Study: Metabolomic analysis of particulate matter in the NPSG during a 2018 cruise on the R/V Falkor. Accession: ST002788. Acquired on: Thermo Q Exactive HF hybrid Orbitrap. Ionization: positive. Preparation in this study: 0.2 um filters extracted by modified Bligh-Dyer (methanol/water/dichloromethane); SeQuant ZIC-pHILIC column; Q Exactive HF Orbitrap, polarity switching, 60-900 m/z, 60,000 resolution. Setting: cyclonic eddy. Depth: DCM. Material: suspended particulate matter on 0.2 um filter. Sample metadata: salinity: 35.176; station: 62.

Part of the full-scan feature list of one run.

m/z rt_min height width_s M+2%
185.129 8.59 4.1e4 7 -
736.041 8.60 6.3e4 33 -
163.112 8.60 4.7e4 33 -
237.112 8.60 3.6e4 7 -
148.097 8.60 3.5e4 11 -
143.107 8.60 3.5e4 9 -
716.025 8.62 1.1e5 60 -
574.035 8.62 7.2e4 34 -
737.039 8.62 5.8e4 13 -
575.034 8.62 5.5e4 37 -
122.071 8.62 4.4e4 4 -
259.118 8.62 4.2e4 6 -
185.154 8.62 3.8e4 16 -
718.022 8.64 1.0e5 63 -
720.019 8.64 8.2e4 56 -
143.154 8.64 6.8e4 20 -
714.565 8.64 5.6e4 6 -
238.154 8.64 5.3e4 10 -
100.113 8.64 4.8e4 19 -
226.180 8.64 4.5e4 6 -
136.022 8.64 4.1e4 38 -
178.108 8.64 3.4e4 11 -
182.094 8.68 5.4e4 11 -
722.016 8.68 5.0e4 48 -
118.123 8.68 4.7e4 11 -
734.043 8.68 4.2e4 13 -
170.048 8.70 1.4e5 18 -
345.003 8.70 5.7e4 53 -
198.149 8.70 4.6e4 22 -
265.178 8.70 4.5e4 7 -
130.050 8.70 4.1e4 18 -
105.091 8.73 6.4e4 49 -
137.107 8.73 3.4e4 8 -
151.042 8.74 9.2e4 27 -
113.096 8.74 4.1e4 10 -
101.079 8.74 3.9e4 18 -
149.071 8.76 4.4e4 5 -
272.149 8.76 3.9e4 12 -
191.107 8.76 3.8e4 16 -
63.064 8.77 4.1e4 13 -
90.061 8.77 3.6e4 6 -
173.081 8.80 3.9e4 20 -
140.082 8.80 3.3e4 9 -
101.108 8.82 3.0e5 9 -
173.092 8.82 1.0e5 17 -
255.107 8.82 8.9e4 12 -
165.058 8.82 6.3e4 20 -
85.029 8.82 4.4e4 7 -
97.029 8.82 3.7e4 6 -
272.134 8.83 1.5e5 14 -
343.006 8.83 6.7e4 48 -
149.063 8.85 1.8e5 12 -
189.123 8.85 1.0e5 26 -
87.045 8.85 7.1e4 17 -
247.166 8.87 5.1e4 70 -
316.175 8.88 4.2e4 6 -
229.107 8.88 3.7e4 19 -
118.123 8.90 3.9e4 17 -
266.160 8.91 9.2e4 22 -
141.067 8.91 4.3e4 49 -
174.087 8.93 8.0e4 15 -
201.087 8.93 5.9e4 15 -
129.139 8.93 4.1e4 11 -
299.149 8.93 3.8e4 6 -
141.001 8.93 3.8e4 7 -
166.136 8.94 5.1e4 15 -
164.126 8.94 3.4e4 13 -
147.100 8.96 2.0e5 19 -
148.097 8.96 5.2e4 19 -
346.038 8.96 3.7e4 10 -
122.547 8.97 4.1e4 6 -
94.546 8.99 1.3e5 20 -
96.045 9.00 3.1e4 7 -
196.067 9.02 3.6e4 47 -
105.045 9.05 3.9e4 24 -
201.124 9.05 3.8e4 9 -
209.154 9.05 3.2e4 11 -
200.962 9.05 3.1e4 13 -
166.053 9.07 7.8e4 16 -
144.113 9.07 4.1e4 12 -
659.063 9.07 3.3e4 7 -
87.092 9.08 2.6e5 5 -
397.045 9.08 1.5e5 60 -
225.207 9.08 3.5e4 6 -
215.139 9.08 3.5e4 18 -
160.108 9.11 1.3e5 7 -
394.048 9.11 9.4e4 40 -
392.051 9.13 1.7e5 40 -
416.557 9.13 1.2e5 34 -
314.544 9.13 6.5e4 37 -
223.063 9.13 5.7e4 11 -
524.560 9.13 5.6e4 24 -
194.070 9.13 4.7e4 33 -
141.001 9.13 4.4e4 7 -
399.042 9.13 4.2e4 20 -
211.097 9.13 3.1e4 7 -
365.550 9.14 2.0e5 43 -
115.123 9.14 1.6e5 9 -
452.045 9.14 1.4e5 52 -
421.549 9.14 1.2e5 47 -
